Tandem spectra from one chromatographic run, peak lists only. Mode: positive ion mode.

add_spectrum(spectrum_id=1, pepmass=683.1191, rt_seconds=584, mz_values=[87.0429, 89.0581, 99.0793, 108.0839, 115.0736, 117.0894, 123.0400, 133.0852, 157.1201, 175.1296, 233.1708, 361.2164, 389.2454, 419.2518, 447.2863, 505.3290, 563.3698, 621.4116, 679.4352, 679.6829, 679.9333, 683.1133], intensity_values=[14, 11, 16, 13, 20, 32, 10, 20, 15, 25, 14, 9, 13, 10, 14, 14, 12, 10, 34, 36, 19, 999])

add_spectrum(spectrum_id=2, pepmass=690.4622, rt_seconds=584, mz_values=[89.0589, 99.0794, 115.0738, 117.0893, 123.0403, 133.0843, 157.1203, 175.1302, 186.1201, 233.1703, 389.2447, 409.2621, 425.2552, 433.2694, 447.2864, 454.2761, 461.2834, 483.2961, 505.3263, 512.3141, 541.3376, 563.3715], intensity_values=[407, 412, 430, 999, 353, 535, 435, 659, 341, 431, 609, 405, 480, 340, 565, 474, 348, 388, 385, 464, 367, 338])

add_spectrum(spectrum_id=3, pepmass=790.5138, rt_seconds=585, mz_values=[87.0426, 89.0591, 99.0791, 115.0739, 117.0896, 133.0842, 144.0747, 157.1190, 175.1298, 177.1110, 233.1708, 419.2509, 440.2593, 447.2780, 505.3181, 563.3633, 709.4597, 736.4735, 755.4662, 775.8368, 785.4775, 790.5115], intensity_values=[8, 7, 11, 10, 22, 15, 5, 8, 19, 11, 6, 6, 6, 6, 9, 5, 5, 6, 5, 7, 5, 999])

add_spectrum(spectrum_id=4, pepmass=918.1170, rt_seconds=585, mz_values=[99.0788, 115.0737, 117.0898, 157.1201, 175.1297, 186.1212, 233.1713, 447.2904, 505.3260, 563.3718, 621.4122, 651.4189, 679.4493, 709.4647, 737.4797, 767.5024, 825.5399, 868.2294, 868.5621, 868.8979, 916.6088, 918.1168], intensity_values=[11, 7, 17, 9, 16, 8, 6, 9, 15, 8, 9, 9, 10, 9, 8, 9, 8, 8, 10, 7, 26, 999])

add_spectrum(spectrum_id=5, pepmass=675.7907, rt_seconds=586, mz_values=[87.0439, 89.0587, 115.0739, 117.0896, 133.0840, 157.1196, 175.1306, 319.1697, 374.2242, 377.2089, 389.2479, 403.2439, 409.2608, 432.2652, 438.2843, 447.2870, 461.2848, 490.3049, 505.3291, 519.3245, 548.3461, 563.3677], intensity_values=[438, 434, 450, 999, 516, 566, 761, 421, 455, 449, 630, 628, 534, 654, 425, 703, 570, 559, 608, 566, 448, 483])

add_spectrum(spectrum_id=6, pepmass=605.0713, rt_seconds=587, mz_values=[87.0442, 99.0791, 115.0736, 117.0901, 123.0402, 157.1204, 175.1294, 197.0760, 373.2357, 375.2313, 389.2472, 431.2739, 433.2712, 447.2859, 460.2965, 491.3159, 505.3290, 543.4669, 563.3738, 603.3994, 603.4954, 605.0675], intensity_values=[8, 10, 12, 15, 15, 10, 16, 8, 8, 10, 17, 12, 12, 25, 11, 11, 13, 10, 10, 9, 12, 999])

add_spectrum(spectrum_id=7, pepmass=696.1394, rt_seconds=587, mz_values=[99.0795, 115.0742, 117.0900, 123.0402, 133.0843, 157.1206, 175.1312, 313.1940, 389.2472, 425.2572, 447.2880, 483.3008, 505.3283, 512.3206, 563.3702, 621.4103, 679.4536, 692.4472, 692.7808, 693.1154, 693.4506, 693.7881], intensity_values=[165, 114, 238, 134, 119, 158, 217, 116, 195, 147, 249, 167, 206, 132, 199, 201, 178, 647, 999, 643, 316, 121])

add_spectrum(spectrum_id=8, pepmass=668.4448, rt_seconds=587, mz_values=[87.0437, 99.0798, 115.0737, 117.0898, 133.0845, 157.1205, 175.1305, 233.1718, 377.2095, 389.2484, 391.2255, 435.2526, 439.2728, 447.2871, 449.2682, 493.2925, 505.3279, 551.3336, 563.3698, 621.4125, 665.4372, 668.4406], intensity_values=[17, 13, 19, 36, 8, 15, 26, 11, 9, 17, 10, 11, 9, 23, 9, 12, 17, 9, 16, 12, 8, 999])

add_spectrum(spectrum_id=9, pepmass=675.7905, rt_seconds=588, mz_values=[115.0741, 117.0896, 133.0842, 157.1202, 175.1302, 233.1732, 319.1705, 377.2097, 389.2481, 403.2442, 409.2621, 432.2646, 435.2508, 438.2841, 447.2891, 461.2868, 490.3053, 493.2930, 505.3293, 519.3289, 563.3741, 621.4131], intensity_values=[375, 999, 530, 379, 636, 511, 457, 533, 928, 597, 456, 728, 419, 485, 909, 611, 552, 378, 694, 532, 460, 442])

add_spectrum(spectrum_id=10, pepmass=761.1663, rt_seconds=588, mz_values=[87.0429, 89.0591, 99.0800, 115.0738, 117.0896, 133.0848, 157.1199, 175.1304, 177.1096, 233.1736, 389.2374, 425.2581, 439.2743, 446.2805, 535.3375, 621.4078, 739.4713, 753.4872, 755.4695, 759.4866, 761.1650], intensity_values=[7, 9, 10, 12, 15, 13, 10, 16, 8, 8, 5, 5, 5, 5, 5, 7, 7, 6, 5, 7, 999])

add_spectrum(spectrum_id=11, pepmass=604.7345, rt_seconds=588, mz_values=[117.0902, 123.0399, 137.0560, 197.0765, 209.0762, 237.1075, 255.1183, 269.1340, 313.1955, 329.1562, 331.2050, 375.2300, 389.2484, 431.2735, 433.2749, 447.2878, 460.2982, 491.3133, 505.3319, 549.3560, 563.3721, 604.7334], intensity_values=[12, 11, 8, 9, 9, 8, 7, 7, 9, 11, 9, 9, 18, 9, 9, 18, 12, 13, 16, 9, 9, 999])

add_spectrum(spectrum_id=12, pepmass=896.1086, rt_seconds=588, mz_values=[117.0898, 175.1313, 186.1218, 375.2332, 389.2472, 447.2894, 505.3319, 563.3727, 621.4107, 665.4354, 679.4552, 723.4784, 737.4968, 781.5153, 838.8769, 839.2125, 839.5503, 839.8818, 892.5694, 892.9026, 894.6017, 896.1075], intensity_values=[14, 11, 9, 8, 10, 11, 11, 13, 12, 11, 9, 9, 8, 8, 21, 28, 30, 13, 9, 8, 28, 999])

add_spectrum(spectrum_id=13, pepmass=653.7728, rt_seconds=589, mz_values=[87.0434, 99.0800, 108.0845, 115.0746, 117.0901, 123.0409, 133.0850, 157.1203, 175.1313, 233.1715, 389.2469, 391.2270, 405.2416, 417.2626, 446.2829, 447.2884, 449.2685, 463.2847, 505.3305, 563.3717, 621.4144, 653.7672], intensity_values=[14, 13, 19, 17, 43, 11, 12, 17, 29, 14, 28, 11, 13, 11, 11, 28, 13, 11, 26, 21, 18, 999])

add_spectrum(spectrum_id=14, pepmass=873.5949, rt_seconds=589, mz_values=[115.0745, 117.0898, 157.1016, 157.1206, 175.1308, 186.1219, 233.1732, 389.2485, 447.2893, 505.3308, 563.3705, 621.4133, 622.4196, 679.4547, 680.4594, 737.4974, 738.4980, 795.5381, 796.5374, 853.5759, 873.5945], intensity_values=[6, 11, 6, 7, 11, 11, 7, 11, 16, 15, 15, 16, 7, 16, 7, 14, 6, 11, 5, 8, 999])

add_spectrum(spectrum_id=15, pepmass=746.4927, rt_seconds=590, mz_values=[87.0430, 89.0593, 99.0796, 108.0848, 115.0747, 117.0901, 123.0392, 133.0847, 157.1213, 175.1312, 177.1111, 233.1725, 417.2568, 419.2555, 446.2829, 447.2808, 519.3241, 526.3363, 695.4499, 746.4903], intensity_values=[5, 6, 11, 5, 11, 16, 5, 14, 10, 16, 8, 8, 5, 6, 7, 6, 5, 5, 5, 999])

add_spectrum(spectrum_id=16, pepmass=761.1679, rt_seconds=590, mz_values=[99.0794, 115.0746, 117.0901, 123.0404, 133.0844, 157.1214, 175.1308, 177.1108, 233.1730, 389.2455, 447.2873, 505.3286, 549.3433, 563.3685, 607.3801, 621.4117, 665.4290, 679.4517, 731.8184, 737.4926, 746.1564, 761.1663], intensity_values=[8, 11, 20, 6, 9, 9, 14, 6, 7, 8, 9, 7, 8, 7, 6, 8, 7, 9, 6, 7, 7, 999])

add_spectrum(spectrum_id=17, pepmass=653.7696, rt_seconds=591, mz_values=[87.0435, 99.0805, 108.0843, 115.0744, 117.0896, 157.1198, 175.1319, 233.1717, 313.1965, 389.2473, 391.2254, 405.2426, 417.2596, 446.2823, 447.2890, 449.2681, 475.3024, 504.3246, 505.3299, 563.3718, 621.4127, 653.7664], intensity_values=[9, 13, 10, 12, 22, 12, 14, 8, 7, 20, 7, 9, 8, 11, 23, 7, 9, 8, 18, 14, 13, 999])

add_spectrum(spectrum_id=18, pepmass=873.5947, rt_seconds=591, mz_values=[117.0899, 157.1022, 157.1203, 175.1318, 186.1218, 215.1432, 233.1723, 389.2488, 447.2890, 505.3312, 563.3718, 621.4132, 622.4178, 679.4545, 680.4592, 737.4961, 738.4986, 795.5391, 853.5779, 873.5944], intensity_values=[12, 5, 7, 10, 9, 5, 6, 12, 14, 16, 16, 17, 5, 15, 7, 15, 6, 12, 7, 999])

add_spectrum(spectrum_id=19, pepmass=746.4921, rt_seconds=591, mz_values=[87.0432, 89.0598, 99.0794, 115.0746, 117.0896, 133.0850, 157.1205, 175.1316, 177.1109, 233.1725, 389.2440, 447.2846, 469.2858, 498.3047, 505.3246, 563.3658, 621.4116, 679.4549, 731.4774, 737.4968, 741.4515, 746.4899], intensity_values=[7, 7, 11, 9, 18, 12, 9, 17, 7, 8, 6, 11, 6, 5, 9, 6, 7, 7, 6, 8, 6, 999])

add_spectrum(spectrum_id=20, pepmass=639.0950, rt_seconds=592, mz_values=[87.0439, 99.0796, 108.0848, 115.0736, 117.0898, 137.1052, 157.1208, 175.1301, 233.1721, 361.2160, 389.2461, 405.2424, 419.2563, 429.2779, 447.2878, 482.3078, 505.3281, 563.3703, 621.4125, 635.6577, 635.9102, 639.0901], intensity_values=[14, 11, 17, 17, 29, 9, 13, 27, 12, 10, 20, 12, 10, 9, 22, 11, 20, 16, 13, 23, 13, 999])

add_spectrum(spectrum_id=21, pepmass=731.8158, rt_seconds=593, mz_values=[87.0436, 89.0591, 99.0801, 115.0746, 117.0898, 133.0836, 157.1205, 175.1308, 233.1720, 349.1816, 389.2446, 393.2036, 447.2834, 505.3217, 534.3323, 563.3661, 567.3311, 621.4066, 679.4493, 731.8140], intensity_values=[7, 6, 7, 9, 19, 9, 12, 14, 7, 6, 10, 6, 10, 10, 5, 8, 5, 8, 7, 999])

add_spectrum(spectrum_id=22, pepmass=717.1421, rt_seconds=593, mz_values=[87.0434, 99.0793, 108.0841, 115.0750, 117.0900, 123.0402, 133.0849, 157.1210, 175.1305, 177.1114, 233.1715, 395.2437, 419.2577, 447.2880, 475.2998, 491.3109, 505.3260, 563.3727, 621.4100, 679.4496, 715.4535, 717.1382], intensity_values=[10, 11, 9, 9, 23, 8, 10, 11, 18, 7, 9, 7, 8, 8, 7, 6, 9, 6, 7, 6, 41, 999])

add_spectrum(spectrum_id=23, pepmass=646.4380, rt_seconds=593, mz_values=[115.0745, 117.0895, 157.1204, 175.1300, 347.2012, 380.2405, 388.2383, 389.2467, 405.2409, 409.2614, 417.2604, 438.2829, 446.2792, 446.7812, 447.2868, 463.2834, 467.3031, 475.3015, 496.3229, 504.3194, 505.3293, 621.4147], intensity_values=[320, 770, 408, 596, 387, 434, 594, 826, 343, 545, 597, 461, 636, 342, 999, 354, 336, 622, 349, 542, 595, 462])

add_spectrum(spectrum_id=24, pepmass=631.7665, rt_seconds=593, mz_values=[117.0900, 175.1319, 313.1955, 361.2141, 366.2248, 380.2417, 389.2466, 395.2461, 409.2615, 419.2567, 424.2676, 424.7685, 438.2832, 447.2856, 453.2867, 467.3039, 482.3115, 482.8080, 505.3302, 511.3293, 563.3702, 621.4120], intensity_values=[966, 650, 449, 570, 485, 617, 800, 711, 516, 653, 672, 508, 706, 999, 692, 525, 774, 409, 588, 518, 424, 521])

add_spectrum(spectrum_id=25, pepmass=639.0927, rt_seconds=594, mz_values=[87.0437, 99.0793, 117.0894, 157.1193, 175.1301, 361.2142, 371.2367, 380.2419, 389.2468, 395.2487, 419.2578, 424.2663, 438.2825, 447.2875, 453.2890, 467.3012, 505.3281, 563.3721, 621.4139, 635.6566, 635.9073, 639.0901], intensity_values=[7, 7, 17, 7, 13, 9, 7, 6, 15, 7, 11, 8, 7, 19, 9, 7, 14, 11, 13, 13, 7, 999])

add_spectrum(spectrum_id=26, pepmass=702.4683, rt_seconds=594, mz_values=[87.0439, 99.0803, 108.0846, 115.0747, 117.0894, 123.0410, 133.0840, 157.1214, 175.1308, 177.1110, 233.1726, 389.2471, 405.2413, 419.2573, 433.2743, 447.2873, 475.2979, 505.3288, 563.3733, 651.4257, 679.4586, 702.4636], intensity_values=[13, 10, 13, 14, 27, 10, 13, 12, 20, 8, 12, 10, 8, 10, 9, 9, 8, 8, 9, 8, 8, 999])

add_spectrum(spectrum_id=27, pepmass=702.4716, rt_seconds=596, mz_values=[87.0438, 89.0597, 99.0798, 108.0848, 115.0745, 117.0910, 133.0853, 157.1209, 175.1311, 177.1121, 233.1744, 389.2483, 421.2383, 447.2897, 461.2895, 505.3326, 563.3755, 621.4114, 653.4147, 679.4580, 700.6901, 702.4680], intensity_values=[9, 7, 10, 8, 10, 21, 11, 12, 19, 6, 12, 10, 6, 14, 7, 9, 8, 8, 7, 7, 6, 999])

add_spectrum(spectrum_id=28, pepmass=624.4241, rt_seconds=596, mz_values=[477.9890, 540.0045, 622.0271, 624.4186], intensity_values=[49, 113, 999, 549])

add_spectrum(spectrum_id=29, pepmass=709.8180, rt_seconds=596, mz_values=[117.0905, 133.0846, 157.1214, 175.1317, 233.1749, 363.1990, 367.2182, 380.2437, 389.2488, 396.2383, 409.2638, 421.2377, 425.2572, 438.2877, 447.2893, 454.2800, 483.3030, 505.3330, 512.3240, 563.3749, 621.4172, 679.4601], intensity_values=[999, 485, 487, 856, 447, 441, 532, 557, 696, 616, 508, 490, 673, 490, 862, 659, 721, 589, 529, 470, 489, 497])

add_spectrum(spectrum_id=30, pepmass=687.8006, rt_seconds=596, mz_values=[87.0436, 89.0588, 99.0805, 108.0853, 115.0752, 117.0904, 123.0405, 133.0854, 157.1217, 175.1326, 233.1733, 389.2503, 391.2273, 419.2569, 435.2540, 447.2913, 453.2898, 505.3333, 593.3865, 679.4653, 685.5735, 687.7929], intensity_values=[14, 10, 12, 16, 20, 33, 14, 11, 19, 28, 16, 20, 10, 13, 11, 19, 10, 15, 11, 11, 10, 999])

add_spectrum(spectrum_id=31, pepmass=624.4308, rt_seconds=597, mz_values=[477.9960, 540.0131, 622.0364, 624.4283], intensity_values=[41, 108, 999, 856])

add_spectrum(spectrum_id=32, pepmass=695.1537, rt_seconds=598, mz_values=[115.0766, 117.0925, 133.0869, 157.1246, 175.1347, 233.1767, 313.2015, 380.2520, 389.2550, 403.2549, 409.2710, 432.2740, 435.2642, 438.2914, 447.2976, 461.2957, 467.3131, 490.3157, 505.3405, 519.3394, 563.3837, 693.4566], intensity_values=[298, 805, 377, 317, 597, 383, 298, 378, 480, 460, 375, 535, 311, 349, 599, 466, 302, 517, 444, 433, 396, 999])

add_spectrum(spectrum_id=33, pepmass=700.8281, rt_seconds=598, mz_values=[99.0808, 115.0763, 117.0924, 123.0436, 157.1238, 175.1347, 380.2525, 389.2556, 403.2541, 432.2740, 447.2984, 461.2971, 490.3189, 505.3434, 563.3858, 621.4267, 679.4683, 697.1354, 697.4696, 697.8043, 698.1378, 698.4731], intensity_values=[138, 190, 256, 140, 142, 255, 152, 196, 159, 132, 306, 157, 183, 211, 181, 252, 184, 865, 999, 649, 274, 138])

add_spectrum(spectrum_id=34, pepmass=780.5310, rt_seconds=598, mz_values=[99.0815, 115.0776, 117.0925, 133.0875, 157.1241, 175.1343, 177.1133, 233.1773, 446.2887, 477.3063, 505.3300, 563.3751, 753.5080, 780.5293], intensity_values=[8, 8, 17, 10, 8, 11, 9, 6, 5, 5, 6, 5, 5, 999])

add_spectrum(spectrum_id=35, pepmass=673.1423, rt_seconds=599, mz_values=[87.0459, 99.0822, 108.0885, 115.0785, 117.0930, 133.0891, 137.1099, 157.1254, 175.1366, 233.1791, 333.1971, 389.2598, 391.2403, 419.2718, 447.3021, 449.2857, 505.3444, 507.3321, 563.3887, 621.4331, 671.4506, 673.1354], intensity_values=[16, 15, 23, 19, 44, 15, 13, 27, 30, 17, 12, 27, 14, 12, 23, 12, 17, 11, 19, 15, 148, 999])

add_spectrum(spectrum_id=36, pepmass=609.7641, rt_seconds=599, mz_values=[87.0469, 99.0829, 108.0883, 115.0778, 117.0933, 123.0443, 157.1263, 175.1368, 186.1297, 233.1808, 313.2050, 331.2159, 380.2562, 389.2603, 409.2756, 433.2888, 438.2976, 447.3029, 467.3192, 505.3463, 563.3906, 609.7607], intensity_values=[8, 8, 12, 11, 25, 10, 11, 21, 8, 11, 12, 9, 9, 25, 13, 8, 12, 30, 12, 23, 22, 999])

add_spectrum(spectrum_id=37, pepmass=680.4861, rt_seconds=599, mz_values=[115.0785, 117.0935, 157.1256, 175.1372, 380.2550, 381.2437, 389.2592, 391.2382, 409.2770, 410.2672, 438.2984, 439.2878, 447.3033, 449.2830, 467.3182, 468.3098, 497.3302, 505.3474, 526.3502, 563.3884, 621.4323, 623.4136], intensity_values=[428, 999, 455, 713, 389, 405, 658, 543, 595, 670, 540, 722, 657, 404, 483, 710, 526, 515, 460, 434, 414, 409])

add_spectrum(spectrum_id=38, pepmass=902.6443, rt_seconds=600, mz_values=[99.0828, 115.0779, 117.0936, 157.1070, 157.1255, 175.1373, 186.1280, 233.1810, 389.2631, 447.3037, 505.3465, 563.3894, 564.3959, 621.4326, 679.4761, 680.4830, 737.5182, 738.5241, 795.5608, 796.5681, 853.6041, 902.6441], intensity_values=[6, 6, 16, 8, 8, 13, 11, 7, 11, 15, 16, 15, 6, 16, 18, 6, 17, 8, 14, 7, 10, 999])

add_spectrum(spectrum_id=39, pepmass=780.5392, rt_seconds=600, mz_values=[87.0465, 99.0826, 115.0792, 117.0938, 133.0887, 157.1256, 175.1358, 233.1792, 389.2578, 447.3000, 491.3242, 505.3369, 621.4272, 765.8604, 780.5381], intensity_values=[7, 10, 6, 15, 8, 9, 12, 7, 7, 7, 8, 6, 5, 5, 999])

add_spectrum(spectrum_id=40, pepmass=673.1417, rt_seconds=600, mz_values=[87.0467, 99.0834, 115.0783, 117.0941, 157.1268, 175.1379, 233.1810, 388.2537, 389.2626, 391.2428, 405.2613, 417.2749, 438.3007, 446.2965, 447.3058, 449.2870, 475.3167, 505.3486, 563.3909, 621.4364, 671.4550, 673.1381], intensity_values=[10, 8, 12, 23, 14, 19, 9, 9, 16, 11, 9, 9, 7, 8, 21, 8, 10, 15, 15, 13, 49, 999])

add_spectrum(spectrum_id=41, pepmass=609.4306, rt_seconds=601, mz_values=[99.0832, 115.0781, 117.0933, 123.0445, 157.1263, 175.1367, 233.1802, 313.2071, 331.2198, 371.2529, 380.2561, 389.2616, 409.2770, 438.2997, 447.3055, 448.3090, 467.3247, 496.3421, 505.3495, 525.3642, 563.3928, 609.4282], intensity_values=[6, 6, 14, 7, 8, 8, 7, 8, 8, 8, 8, 24, 14, 11, 29, 6, 9, 8, 17, 6, 17, 999])

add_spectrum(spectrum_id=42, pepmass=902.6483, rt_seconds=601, mz_values=[117.0940, 157.1254, 175.1377, 186.1289, 233.1815, 389.2628, 447.3055, 505.3501, 563.3925, 621.4364, 622.4399, 679.4805, 680.4850, 737.5244, 738.5278, 795.5685, 796.5716, 843.5822, 843.9174, 844.2473, 853.6125, 902.6483], intensity_values=[13, 7, 10, 9, 6, 11, 16, 16, 17, 18, 6, 18, 7, 17, 6, 13, 6, 6, 10, 8, 9, 999])

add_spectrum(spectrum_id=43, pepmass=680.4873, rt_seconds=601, mz_values=[115.0780, 117.0937, 175.1383, 313.2053, 333.1973, 380.2552, 381.2468, 389.2611, 391.2401, 409.2779, 410.2695, 438.2975, 439.2898, 447.3044, 449.2834, 467.3213, 468.3103, 497.3336, 505.3494, 526.3559, 563.3923, 621.4378], intensity_values=[413, 699, 561, 441, 390, 469, 517, 743, 453, 595, 638, 560, 815, 999, 430, 548, 649, 733, 582, 536, 470, 487])

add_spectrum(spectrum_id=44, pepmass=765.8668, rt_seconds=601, mz_values=[87.0466, 89.0620, 99.0833, 115.0783, 117.0943, 133.0894, 157.1258, 175.1380, 177.1176, 233.1807, 447.3025, 469.3014, 505.3467, 563.3894, 621.4321, 679.4828, 737.5208, 751.1891, 763.2618, 763.5186, 765.8652], intensity_values=[7, 6, 9, 10, 15, 9, 9, 11, 6, 7, 5, 6, 5, 7, 6, 5, 6, 5, 6, 5, 999])

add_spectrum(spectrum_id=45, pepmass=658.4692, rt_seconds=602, mz_values=[87.0469, 99.0834, 108.0887, 115.0790, 117.0942, 157.1262, 175.1377, 233.1813, 389.2613, 405.2586, 419.2735, 424.2843, 447.3056, 463.3020, 477.3186, 482.3266, 505.3496, 563.3922, 621.4355, 651.4491, 656.6891, 658.4632], intensity_values=[17, 17, 18, 17, 37, 17, 25, 17, 19, 13, 11, 14, 33, 13, 12, 11, 19, 16, 19, 10, 11, 999])

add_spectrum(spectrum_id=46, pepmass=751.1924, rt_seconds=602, mz_values=[87.0465, 99.0832, 115.0785, 117.0946, 133.0898, 157.1266, 175.1383, 233.1829, 389.2600, 432.2811, 447.3021, 475.3187, 505.3468, 563.3848, 621.4296, 737.5278, 751.1904], intensity_values=[8, 9, 6, 16, 9, 8, 11, 6, 6, 5, 6, 5, 7, 6, 6, 5, 999])

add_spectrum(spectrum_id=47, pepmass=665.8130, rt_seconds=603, mz_values=[117.0943, 175.1388, 313.2088, 347.2154, 380.2561, 388.2556, 389.2618, 405.2567, 409.2785, 417.2769, 438.3005, 446.2970, 447.3051, 463.3017, 467.3230, 475.3198, 496.3469, 504.3405, 505.3501, 533.3626, 563.3937, 621.4369], intensity_values=[733, 560, 305, 339, 328, 714, 718, 506, 578, 606, 486, 591, 999, 360, 352, 576, 298, 471, 592, 310, 378, 410])

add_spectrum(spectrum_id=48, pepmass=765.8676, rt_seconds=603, mz_values=[99.0832, 115.0783, 117.0941, 133.0900, 157.1269, 175.1378, 177.1186, 233.1811, 389.2603, 440.2796, 447.3034, 469.2994, 498.3231, 505.3472, 563.3882, 585.3928, 614.4083, 621.4382, 679.4774, 737.5234, 741.4833, 765.8661], intensity_values=[10, 7, 15, 7, 10, 12, 6, 6, 8, 6, 9, 6, 6, 10, 8, 6, 7, 10, 11, 9, 6, 999])

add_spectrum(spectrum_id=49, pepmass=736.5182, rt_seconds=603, mz_values=[87.0470, 89.0620, 99.0830, 115.0788, 117.0942, 133.0896, 157.1263, 175.1380, 177.1173, 233.1806, 391.2429, 410.2688, 419.2750, 424.2843, 482.3265, 497.3322, 533.3599, 651.4529, 687.4830, 695.4745, 709.4910, 736.5151], intensity_values=[6, 6, 8, 13, 19, 12, 9, 15, 8, 7, 8, 7, 7, 7, 6, 6, 6, 6, 6, 7, 7, 999])

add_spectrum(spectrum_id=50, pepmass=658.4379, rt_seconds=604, mz_values=[87.0424, 99.0789, 108.0848, 115.0743, 117.0889, 157.1202, 175.1304, 233.1713, 389.2452, 395.2454, 409.2628, 419.2564, 424.2651, 438.2814, 447.2865, 453.2879, 482.3079, 505.3266, 563.3690, 621.4117, 651.4167, 658.4348], intensity_values=[8, 9, 10, 7, 19, 10, 17, 8, 17, 8, 7, 9, 9, 7, 18, 12, 10, 13, 14, 11, 10, 999])

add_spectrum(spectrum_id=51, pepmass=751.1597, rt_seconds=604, mz_values=[87.0431, 99.0785, 115.0738, 117.0892, 133.0840, 157.1192, 175.1298, 233.1709, 389.2399, 447.2844, 476.2899, 505.3212, 563.3615, 621.4093, 679.4462, 737.4885, 751.1578], intensity_values=[6, 6, 7, 15, 6, 7, 13, 5, 6, 10, 5, 10, 9, 9, 9, 8, 999])

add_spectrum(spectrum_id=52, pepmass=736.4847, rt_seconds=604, mz_values=[87.0431, 89.0589, 99.0789, 115.0735, 117.0897, 133.0844, 157.1197, 175.1298, 233.1718, 389.2420, 417.2559, 424.2687, 447.2880, 497.3137, 505.3271, 512.3207, 563.3680, 621.4088, 736.4828], intensity_values=[7, 5, 10, 10, 16, 9, 11, 14, 8, 6, 5, 6, 6, 6, 8, 6, 6, 5, 999])

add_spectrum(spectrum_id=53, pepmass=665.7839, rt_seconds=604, mz_values=[117.0895, 123.0396, 175.1304, 347.2004, 359.2195, 380.2380, 388.2381, 389.2446, 405.2405, 409.2614, 417.2573, 438.2818, 446.2773, 447.2874, 463.2835, 467.3048, 475.3007, 475.8022, 504.3192, 505.3266, 563.3675, 621.4111], intensity_values=[801, 413, 513, 354, 410, 354, 562, 713, 426, 587, 547, 548, 720, 999, 414, 390, 579, 415, 588, 729, 449, 546])

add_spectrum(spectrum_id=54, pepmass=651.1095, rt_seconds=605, mz_values=[117.0893, 175.1294, 313.1945, 361.2150, 366.2253, 380.2405, 389.2458, 395.2456, 409.2606, 419.2552, 424.2660, 438.2815, 447.2860, 453.2856, 467.3027, 477.2961, 482.3054, 482.8084, 505.3279, 511.3260, 535.3396, 649.4142], intensity_values=[428, 290, 202, 258, 237, 279, 341, 315, 323, 328, 411, 299, 460, 420, 245, 253, 306, 224, 298, 242, 205, 999])

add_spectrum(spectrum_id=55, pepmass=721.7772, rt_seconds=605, mz_values=[87.0392, 108.0792, 115.0681, 117.0834, 133.0781, 157.1127, 175.1213, 233.1593, 389.2262, 424.2455, 446.2548, 447.2670, 475.2733, 505.3010, 563.3407, 621.3822, 718.9215, 719.1721, 719.4241, 719.6748, 719.9238, 721.7737], intensity_values=[11, 9, 12, 22, 11, 9, 18, 10, 10, 9, 8, 8, 9, 10, 8, 8, 35, 60, 54, 28, 17, 999])

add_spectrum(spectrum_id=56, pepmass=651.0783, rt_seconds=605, mz_values=[115.0676, 117.0838, 175.1213, 361.1985, 366.2066, 380.2222, 389.2272, 395.2267, 409.2419, 419.2346, 424.2455, 438.2609, 447.2668, 453.2641, 453.7684, 467.2789, 477.2753, 482.2848, 505.3049, 511.3044, 563.3435, 649.3820], intensity_values=[210, 422, 307, 234, 212, 288, 392, 349, 298, 377, 384, 236, 421, 468, 284, 287, 298, 345, 246, 208, 242, 999])

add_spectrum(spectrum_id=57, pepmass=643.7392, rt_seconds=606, mz_values=[87.0385, 99.0740, 108.0792, 115.0680, 117.0838, 123.0331, 137.0984, 157.1115, 175.1220, 233.1607, 389.2269, 419.2350, 431.2526, 433.2501, 447.2663, 460.2742, 491.2923, 505.3049, 549.3257, 563.3439, 621.3798, 643.7297], intensity_values=[12, 11, 19, 20, 27, 10, 11, 16, 22, 14, 31, 13, 10, 12, 28, 11, 11, 22, 12, 20, 16, 999])

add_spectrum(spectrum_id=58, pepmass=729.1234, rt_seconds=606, mz_values=[115.0683, 117.0838, 133.0778, 157.1123, 175.1225, 233.1613, 363.1759, 380.2205, 389.2279, 396.2162, 409.2395, 425.2350, 447.2682, 454.2572, 483.2736, 505.3031, 512.2949, 541.3124, 563.3420, 570.3323, 621.3795, 672.7463], intensity_values=[515, 999, 672, 566, 940, 470, 464, 431, 519, 410, 450, 744, 751, 661, 715, 542, 582, 481, 503, 437, 418, 529])

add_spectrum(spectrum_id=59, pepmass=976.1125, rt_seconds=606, mz_values=[99.0747, 117.0844, 157.1115, 175.1233, 186.1138, 447.2684, 505.3013, 563.3423, 593.3513, 651.3906, 679.4206, 709.4277, 737.4587, 767.4705, 795.4910, 921.5552, 921.8827, 922.2260, 922.5541, 973.6323, 974.6024, 976.1130], intensity_values=[9, 10, 10, 10, 7, 10, 6, 7, 7, 7, 7, 7, 8, 7, 8, 12, 17, 12, 9, 9, 13, 999])

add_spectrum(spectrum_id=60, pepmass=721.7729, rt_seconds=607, mz_values=[87.0382, 99.0740, 115.0683, 117.0836, 133.0761, 157.1116, 175.1208, 233.1593, 389.2264, 447.2625, 461.2614, 505.3011, 519.3001, 563.3416, 621.3755, 679.4142, 718.9190, 719.1678, 719.4194, 719.6716, 719.9225, 721.7702], intensity_values=[7, 11, 7, 17, 8, 10, 14, 6, 7, 10, 7, 9, 6, 7, 7, 7, 18, 24, 27, 15, 8, 999])

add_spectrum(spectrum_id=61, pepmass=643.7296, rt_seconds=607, mz_values=[99.0748, 117.0829, 157.1114, 175.1208, 233.1608, 313.1791, 375.2098, 389.2238, 409.2401, 431.2522, 433.2495, 438.2604, 447.2649, 460.2706, 489.2907, 491.2857, 505.3000, 549.3215, 563.3419, 607.3654, 621.3770, 643.7261], intensity_values=[9, 18, 10, 14, 8, 7, 7, 16, 9, 9, 9, 8, 18, 10, 9, 10, 15, 9, 13, 10, 12, 999])

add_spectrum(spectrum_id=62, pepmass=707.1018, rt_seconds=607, mz_values=[87.0384, 99.0731, 108.0790, 115.0672, 117.0833, 133.0769, 157.1113, 175.1209, 233.1601, 389.2251, 419.2323, 424.2449, 433.2455, 439.2495, 447.2618, 477.2685, 505.3015, 563.3350, 621.3775, 651.3881, 679.4151, 707.0963], intensity_values=[11, 10, 8, 13, 24, 9, 16, 21, 9, 11, 9, 8, 8, 8, 14, 8, 11, 9, 9, 8, 8, 999])

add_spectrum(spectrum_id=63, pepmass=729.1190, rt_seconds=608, mz_values=[117.0832, 133.0774, 175.1212, 367.1974, 389.2252, 396.2138, 409.2388, 421.2146, 425.2346, 438.2601, 447.2627, 454.2532, 483.2725, 505.3024, 512.2919, 541.3103, 563.3395, 570.3287, 621.3784, 679.4152, 706.7597, 707.0962], intensity_values=[999, 436, 811, 490, 732, 577, 468, 488, 694, 440, 706, 830, 666, 668, 608, 566, 579, 482, 424, 456, 446, 482])

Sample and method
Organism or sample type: Mus musculus
Acquired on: maXis
Preparation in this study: Fecal samples extracted with methanol; C18 reversed-phase UHPLC, Bruker maXis Impact, positive polarity LC-MS/MS.
Sample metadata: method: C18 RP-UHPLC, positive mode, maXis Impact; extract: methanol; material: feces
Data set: SEED Mouse Fecal
Keywords: mouse, fecal, SEED
